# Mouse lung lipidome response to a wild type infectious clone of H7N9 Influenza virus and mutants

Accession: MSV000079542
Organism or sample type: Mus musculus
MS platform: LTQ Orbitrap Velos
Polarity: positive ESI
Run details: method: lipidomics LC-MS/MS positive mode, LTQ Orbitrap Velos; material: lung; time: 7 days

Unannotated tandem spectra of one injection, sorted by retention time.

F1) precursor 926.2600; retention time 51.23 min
# HIGH (above 30% of base peak)
891.3583 355.0965
# MID (10-30%)
890.4113 431.1294 429.2421 907.9069 430.0964
# LOW (below 10%)
908.7904 447.1530 792.7347 267.0480 356.1624 815.4698 371.1255 838.9666 503.0234 521.2798 357.9325 883.8380 391.3495 866.6713 357.0792

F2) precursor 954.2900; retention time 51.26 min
# HIGH (above 30% of base peak)
431.1486 429.1813 355.1047 891.2369 357.1544 430.2047 356.0613 341.1039 372.1991
# MID (10-30%)
890.4550 447.1492 281.2228 267.0139 612.6072 342.1362 371.1226 324.8907 264.3270 445.1490 268.0024
# LOW (below 10%)
282.0949 344.9825

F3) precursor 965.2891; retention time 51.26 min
# HIGH (above 30% of base peak)
947.0909 782.7935 621.4379 805.6310 883.7670 555.5056 946.1613 905.6592 468.4207 772.8269 770.7383
# MID (10-30%)
877.6406 806.7402 819.3917 919.8273 603.6101 575.6261 947.9042 635.6592 930.5171 952.8162 780.5829

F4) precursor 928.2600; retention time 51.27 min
# HIGH (above 30% of base peak)
893.2600
# MID (10-30%)
430.3122 928.2592 373.2323
# LOW (below 10%)
355.1695 432.2159 586.6949 431.0158 653.8736 742.6133 357.1972 433.2418 866.8353 587.9064 341.2870 810.5040 522.1859 506.1121 342.9324 264.1427 448.4436 508.6931

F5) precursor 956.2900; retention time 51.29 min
# HIGH (above 30% of base peak)
431.0935 893.2836 432.1638 357.1033 430.1151 429.1418 613.6931 433.1490
# MID (10-30%)
631.7607 355.0800 892.1396 342.9943 373.1991 356.0682 341.1351 264.2251 371.2429 358.1325 281.0763 630.7200 372.2034 612.7732

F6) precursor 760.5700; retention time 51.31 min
# HIGH (above 30% of base peak)
184.0602
# MID (10-30%)
185.0505 186.0468
# LOW (below 10%)
355.1724 371.1614

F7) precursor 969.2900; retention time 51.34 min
# HIGH (above 30% of base peak)
951.8671
# MID (10-30%)
784.9635 733.5544 625.6686 786.0043 266.1745 393.4622 267.3266 921.7887 909.4862 469.5680 951.0562 868.7410 662.6758 952.5920 907.7692 728.5699 547.5281
# LOW (below 10%)
281.1703 865.5912 689.8291 786.7690

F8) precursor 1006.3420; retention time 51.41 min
# HIGH (above 30% of base peak)
988.1624 977.2760 720.6562 989.0875 644.3751 566.8484 514.2638 832.6042 946.9565
# MID (10-30%)
651.2017 838.9282 357.8519 889.9656 892.7952 974.7858 782.9193 846.9766 397.1505 724.7991 603.6234 455.3643 258.2623

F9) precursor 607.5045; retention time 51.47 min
# HIGH (above 30% of base peak)
279.2202 551.3696
# MID (10-30%)
589.6011
# LOW (below 10%)
590.5457 495.2846 309.3173 277.2978 261.2448 267.1793 266.2351 533.5723 280.1043 135.1218 187.1328 552.2778 225.1585 211.1605 281.2754 311.2171

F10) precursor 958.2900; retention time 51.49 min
# HIGH (above 30% of base peak)
433.1015 432.1768 895.4115 357.0538 940.0300 940.8481 447.3135 449.0956 775.7288 894.7756 374.1932 598.9320 345.0273 429.3023 359.2083 344.1198
# MID (10-30%)
616.0126 299.0893 375.1369 431.1749 930.1284 872.8851

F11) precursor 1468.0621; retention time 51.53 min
# HIGH (above 30% of base peak)
747.7347 748.5604 736.5543 734.7218 720.7632 721.6904 1063.0443
# MID (10-30%)
761.6825 1451.2104 746.8381 722.9290 367.4294 816.0034 863.6008 710.9742 709.9334 723.5624 1265.9150 732.6202 1306.9966 763.5074 760.9069

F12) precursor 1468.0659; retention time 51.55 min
# HIGH (above 30% of base peak)
720.7137 721.6718 733.7979 748.8753 735.8375 746.5869 734.6512 747.7704 760.7379 722.8802 732.6281
# MID (10-30%)
761.7725 905.0403 918.7856 1117.0491 802.8291 749.5740 1437.9493 899.9086
# LOW (below 10%)
1158.8259 930.6483 736.6279

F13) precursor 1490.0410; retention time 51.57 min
# HIGH (above 30% of base peak)
732.6299 758.6481
# MID (10-30%)
772.7240 746.7029 784.6600
# LOW (below 10%)
706.6113 915.7242 941.7137 1431.2358 759.4268 720.5582

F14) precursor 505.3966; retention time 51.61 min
# HIGH (above 30% of base peak)
487.4688 283.0283 460.3357 281.0850 417.1322 445.3561
# MID (10-30%)
282.1147 488.3756 469.4085 184.1434 459.2670 489.1648 416.5125 343.0773 415.1892 407.2339 446.3987 155.0365
# LOW (below 10%)
417.9792 221.1271 434.5138 266.3016

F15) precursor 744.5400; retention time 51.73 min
# HIGH (above 30% of base peak)
603.6141
# MID (10-30%)
602.6725 184.0344 575.5824
# LOW (below 10%)
601.6531 685.5745 684.5684 604.5532

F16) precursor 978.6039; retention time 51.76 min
# HIGH (above 30% of base peak)
961.0428 749.8254 784.7334 969.7157 916.4037 879.7153 834.5702
# MID (10-30%)
946.8174 721.9128 848.8236 774.3973 355.0777 738.5536 932.9131 935.0291 379.9557 812.0979 538.6743 625.4742 961.9528 649.0591 565.6265

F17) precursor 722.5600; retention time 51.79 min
# HIGH (above 30% of base peak)
184.0722
# MID (10-30%)
185.0759 186.0766
# LOW (below 10%)
124.9991

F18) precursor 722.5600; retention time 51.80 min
# HIGH (above 30% of base peak)
184.0615 185.0318
# MID (10-30%)
186.0476
# LOW (below 10%)
598.5657 362.2772 364.2654 704.5599

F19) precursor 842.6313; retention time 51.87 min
# HIGH (above 30% of base peak)
784.6311 657.6172
# MID (10-30%)
783.5518 701.5977
# LOW (below 10%)
656.6887 824.6033 655.6431 785.7408 782.6313 659.5523 184.0271

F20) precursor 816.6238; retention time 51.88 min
# HIGH (above 30% of base peak)
183.9767 758.6298 631.6093 675.6136
# MID (10-30%)
756.6586 550.3715 757.5857 798.7170
# LOW (below 10%)
630.8690 629.6115 506.3415 773.4613 674.7631

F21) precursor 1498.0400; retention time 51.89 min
# HIGH (above 30% of base peak)
732.6772 766.8165 792.6554 808.8131 1439.3121 690.6474 778.5353 706.6555
# MID (10-30%)
892.6359 1268.1663 793.7909 721.8210 754.3900 965.7793 643.2625 749.6531 698.5408 1338.2408 1480.4333 791.8801 917.8483 746.7327

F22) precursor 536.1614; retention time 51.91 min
# HIGH (above 30% of base peak)
299.0602 281.0497 149.0441 415.0346
# MID (10-30%)
344.9745 359.0267 221.0831 167.0544 341.0161
# LOW (below 10%)
223.0623 326.9640 239.0933 225.0415 147.0649 355.0681 503.1042

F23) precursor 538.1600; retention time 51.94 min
# HIGH (above 30% of base peak)
149.0440 301.0573 299.0602 283.0469 281.0497 417.0327 300.0605 346.9723
# MID (10-30%)
282.0500 151.0407 167.0544 361.0239 344.9744 221.0830 343.0137 150.0428 223.0645 345.9743
# LOW (below 10%)
328.9614 416.0347 359.0265 147.0648

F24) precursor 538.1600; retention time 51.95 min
# HIGH (above 30% of base peak)
521.1151 505.1598
# MID (10-30%)
283.0450
# LOW (below 10%)
281.0690 282.0589 521.7551 504.2523 505.8981

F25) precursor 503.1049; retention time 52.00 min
# HIGH (above 30% of base peak)
149.0439 299.0599 281.0494 344.9740 415.0341
# MID (10-30%)
167.0543 221.0827 359.0264 341.0162 326.9638 264.2669 239.0931
# LOW (below 10%)
147.0647 265.2702

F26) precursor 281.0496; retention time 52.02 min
# HIGH (above 30% of base peak)
263.2077
# MID (10-30%)
235.2421 262.3098
# LOW (below 10%)
207.2491 113.1012 223.1161 123.1085 264.2646 239.2084 221.2061 220.0764 179.1502 175.1418 246.2263 149.1247 203.2422 151.1349 191.1726 227.2605 249.0970 253.2802 167.1857

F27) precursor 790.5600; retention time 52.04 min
# HIGH (above 30% of base peak)
605.6111 649.5774 184.0280
# LOW (below 10%)
732.6278 550.3921 606.3442 730.5741 772.6222 648.7063 650.2573 746.5909 747.5889 604.9838 731.5837

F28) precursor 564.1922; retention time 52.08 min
# HIGH (above 30% of base peak)
519.2703 547.5535 546.5916 545.6271 346.2763 298.3091
# MID (10-30%)
528.6870 313.3260 445.3063 423.4889 488.3657 476.0777 219.2101 276.2529 434.3622 506.6963 470.5009 333.4021 517.2986 373.3535 277.3318 365.0204

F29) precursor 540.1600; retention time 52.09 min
# HIGH (above 30% of base peak)
301.0572 283.0466 419.0303 149.0440 151.0408 303.0548 302.0579 285.0438
# MID (10-30%)
300.0609 284.0471 299.0599 282.0502 417.0330 348.9698 418.0330 281.0493 346.9721 150.0429 361.0242 167.0543 363.0223 169.0507

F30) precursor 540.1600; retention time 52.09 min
# HIGH (above 30% of base peak)
523.1703 507.1437
# MID (10-30%)
283.0440
# LOW (below 10%)
285.0450 522.2660 283.9998 506.3359 281.0197

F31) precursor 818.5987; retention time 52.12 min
# HIGH (above 30% of base peak)
184.0401
# MID (10-30%)
677.6063 759.5831
# LOW (below 10%)
633.6714 635.6075

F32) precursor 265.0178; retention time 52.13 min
# HIGH (above 30% of base peak)
247.1274 219.1375
# MID (10-30%)
246.2658 123.1174 207.0923 229.1009 189.0282 163.1943 209.2358 183.0705
# LOW (below 10%)
119.0926 195.1091 248.1110 221.2537 99.1174 205.1151 152.0308 115.0108 153.1464 167.1160 175.1707 109.1279

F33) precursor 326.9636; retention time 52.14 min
# HIGH (above 30% of base peak)
250.9768
# MID (10-30%)
309.2305
# LOW (below 10%)
174.9040 281.1921 267.1551 291.3324 308.3017 252.0486 266.2563 253.2808

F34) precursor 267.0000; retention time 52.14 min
# HIGH (above 30% of base peak)
248.9816 255.9653

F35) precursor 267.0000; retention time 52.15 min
# HIGH (above 30% of base peak)
249.1310
# MID (10-30%)
221.1833 169.0752 211.1285 123.1529
# LOW (below 10%)
231.2723 209.1411 109.0568 203.0865 195.1677 207.1234 183.1955 153.1095 207.9865 163.0400 197.1138 85.1192 143.1244 157.1345 137.9244 147.0783 161.1969

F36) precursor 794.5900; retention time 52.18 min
# HIGH (above 30% of base peak)
184.0133
# MID (10-30%)
184.9792 735.6113
# LOW (below 10%)
185.9553 611.5128 653.6074

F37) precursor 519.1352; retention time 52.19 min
# HIGH (above 30% of base peak)
299.0602 281.0497 149.0440 344.9742
# MID (10-30%)
167.0544 359.0270 415.0349 221.0823 326.9631
# LOW (below 10%)
341.0151 223.0627 225.0410 147.0648 239.0934 355.0735 184.0745 324.9886 223.2135

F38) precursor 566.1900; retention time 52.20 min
# HIGH (above 30% of base peak)
548.4703 184.0710 521.5818
# MID (10-30%)
549.3916 425.4377 311.1764 547.6584 251.0508 520.7606 362.2890
# LOW (below 10%)
468.5490 507.4698 409.2410 365.1767 506.4688 485.4372 446.3433 458.9494 372.2653 467.4378 385.2062 530.2820

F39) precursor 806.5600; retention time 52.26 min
# HIGH (above 30% of base peak)
747.6129
# MID (10-30%)
184.0802 623.6069
# LOW (below 10%)
746.8867 748.6072

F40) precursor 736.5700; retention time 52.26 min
# HIGH (above 30% of base peak)
184.0724
# MID (10-30%)
185.0760 186.0768
# LOW (below 10%)
124.9993

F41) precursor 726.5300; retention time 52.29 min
# HIGH (above 30% of base peak)
365.2879 364.2971 366.2864 708.6025 362.3202
# MID (10-30%)
363.3025 361.3374
# LOW (below 10%)
667.5720

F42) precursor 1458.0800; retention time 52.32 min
# HIGH (above 30% of base peak)
766.5995 692.5439 736.6508 735.8178 722.5717
# MID (10-30%)
737.6530 780.6810 734.4972 721.6705 738.5995 723.6149 752.7250 1398.9153 1440.2103 725.7750 647.5417 706.5983 768.6274 751.0402 742.6901 739.7277 783.1656

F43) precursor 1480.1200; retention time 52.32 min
# HIGH (above 30% of base peak)
734.6106 746.5924
# MID (10-30%)
748.6206 760.6517
# LOW (below 10%)
929.6641 917.6730 747.3965 1421.2407

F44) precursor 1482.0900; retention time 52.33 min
# HIGH (above 30% of base peak)
747.6333 735.6396 748.6798 746.6123 734.6804 736.6625
# MID (10-30%)
749.6530 761.7654 1423.2640
# LOW (below 10%)
760.7374 766.7224 750.7619 762.7058 716.8019 733.9937 930.7421 931.7809 918.7538 919.8077 1422.2164 820.7319 917.8243

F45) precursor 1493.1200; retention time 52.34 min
# HIGH (above 30% of base peak)
734.6378 758.6677 759.6450 735.6708
# MID (10-30%)
772.6412 748.7103 773.6780 746.7003 749.7664 747.6750 1434.2032
# LOW (below 10%)
942.7365 918.7352 941.7191 917.8300 757.7947 760.5864 761.7234 736.5087

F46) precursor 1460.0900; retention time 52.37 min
# HIGH (above 30% of base peak)
692.7291 768.7789
# MID (10-30%)
742.7794 718.8844 717.7969 693.7712 1114.0114 744.6461 731.0380 1401.5389 758.7008 729.8928 716.7311 650.6917
# LOW (below 10%)
893.7378 951.8374 635.0883 794.8865 739.8761 706.8083 308.2775 732.6947

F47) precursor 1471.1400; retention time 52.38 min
# HIGH (above 30% of base peak)
735.6962 736.6609 734.7156 737.6467
# MID (10-30%)
750.6916 749.6586
# LOW (below 10%)
919.7563 748.7254 1412.2736 751.7054 918.7443 920.8192

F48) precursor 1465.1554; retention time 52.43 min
# HIGH (above 30% of base peak)
917.6809 734.6055 731.6931
# LOW (below 10%)
748.6648 918.4991 731.0858 745.6624 735.5813

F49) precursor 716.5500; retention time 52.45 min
# HIGH (above 30% of base peak)
184.0424 575.5964
# MID (10-30%)
476.3593
# LOW (below 10%)
480.3904

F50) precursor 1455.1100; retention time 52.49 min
# HIGH (above 30% of base peak)
735.6643 720.6173 734.6396 721.6364
# MID (10-30%)
719.6627 736.6827 718.5920 748.5892 1396.1475 749.7075
# LOW (below 10%)
737.6595 918.7509 919.7113 920.8129 733.6316 918.1090 904.8152 750.7875 820.8381 1397.3481 903.8485 751.5680

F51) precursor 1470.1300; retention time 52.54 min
# HIGH (above 30% of base peak)
735.6332 734.6576 736.5956
# MID (10-30%)
749.5944
# LOW (below 10%)
748.6121 750.6119 918.6963 1411.1544 919.7013 917.8345

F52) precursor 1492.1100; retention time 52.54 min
# HIGH (above 30% of base peak)
758.6222 734.6436 757.6861
# MID (10-30%)
756.6117 748.6405 772.6808
# LOW (below 10%)
698.5602 941.6948 917.7946 1433.2080 749.7073 574.5578 697.5115 573.6022 699.4851 750.6279

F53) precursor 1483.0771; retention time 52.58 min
# HIGH (above 30% of base peak)
750.6262 734.6349 749.6272 748.6382
# MID (10-30%)
735.7292 1425.2806 736.7098 747.6598 764.6810
# LOW (below 10%)
737.8085 768.7102 763.6136 718.7247 496.3965 716.7230 933.7322 751.6680 746.7928 917.7213 919.7850 762.6856 931.6489

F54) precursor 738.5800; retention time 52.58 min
# HIGH (above 30% of base peak)
184.0723 186.0767 185.0760
# MID (10-30%)
187.0801
# LOW (below 10%)
124.9993 188.0809

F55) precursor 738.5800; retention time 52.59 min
# HIGH (above 30% of base peak)
184.0516 186.0154 185.0355
# MID (10-30%)
187.0495 679.5574
# LOW (below 10%)
188.1079

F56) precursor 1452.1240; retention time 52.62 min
# HIGH (above 30% of base peak)
718.6195 734.6135
# MID (10-30%)
748.6279
# LOW (below 10%)
732.7189 917.7096 735.5946 717.6862 1393.1461 736.6407 901.8505 716.6901

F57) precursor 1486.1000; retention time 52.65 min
# HIGH (above 30% of base peak)
751.6566 734.6519 750.6738 752.6052 735.7303 768.7841
# MID (10-30%)
736.6431 748.8594 934.7006 718.6658 738.7415 1119.5585 716.6250 935.6266 1118.9529
# LOW (below 10%)
1212.2573 749.6324 497.4636 858.6613 1120.1704 766.6815 794.6775

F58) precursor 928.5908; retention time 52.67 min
# HIGH (above 30% of base peak)
910.5940 911.9757
# MID (10-30%)
869.5886 892.8103 330.1804 852.7983 735.7059 800.7322 868.9545 382.2549 716.5563 880.8171 663.6116 727.8740 670.9696 554.3983 587.5176 730.8636 840.7156 311.2626 684.6254 703.5690

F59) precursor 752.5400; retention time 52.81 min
# HIGH (above 30% of base peak)
391.2416 734.6132 365.2235 392.3766 364.2965 390.2315 366.2458 183.9883 388.3359 389.2973
# MID (10-30%)
362.3043 624.2571 693.5912 387.2615 611.6687 363.4149 361.2846
# LOW (below 10%)
722.5303 709.5637 735.5598 186.1724 551.3994

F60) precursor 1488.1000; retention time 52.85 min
# HIGH (above 30% of base peak)
1120.8252 1121.5286 754.6972 753.7480
# MID (10-30%)
756.6915
# LOW (below 10%)
571.1934 757.6712 748.6761 695.6120 573.5651 737.7120 1122.2665 478.3951 1030.0200 694.6497 1360.1837 734.6416 479.4807 551.5938 744.8286 750.7510 768.7053
